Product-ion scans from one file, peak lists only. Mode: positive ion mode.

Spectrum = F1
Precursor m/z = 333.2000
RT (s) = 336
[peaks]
(255.136 51),
(241.158 41),
(227.142 100),
(213.126 50),
(199.147 43),
(199.111 37),
(197.131 42),
(191.106 35),
(185.132 47),
(185.095 35),
(183.117 39),
(173.095 35),
(171.116 55),
(161.095 39),
(157.100 48),
(145.100 50),
(143.085 35),
(120.080 34)
$$$$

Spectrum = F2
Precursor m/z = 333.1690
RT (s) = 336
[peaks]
(185.132 34),
(185.094 39),
(183.115 39),
(181.100 35),
(173.095 36),
(171.116 49),
(169.101 64),
(157.100 90),
(156.092 40),
(155.085 55),
(145.100 100),
(143.085 88),
(142.077 43),
(133.101 34),
(131.084 47),
(129.069 38),
(119.085 45),
(105.070 54)
$$$$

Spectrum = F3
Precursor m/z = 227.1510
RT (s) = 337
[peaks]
(201.127 38),
(199.111 32),
(186.098 19),
(185.132 40),
(185.096 100),
(184.123 27),
(183.117 59),
(173.095 21),
(171.116 24),
(170.107 19),
(169.121 23),
(169.100 29),
(168.092 40),
(159.079 20),
(157.101 56),
(155.084 17),
(143.085 39),
(142.077 18)
$$$$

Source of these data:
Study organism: Fungus from Brazilian amazon
Mass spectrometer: Xevo G2-S QTof
Method: Xevo G2-S QTof
Setting: Brazilian Amazon
Project: Metabolomic of Fungus from Brazilian amazon
Repository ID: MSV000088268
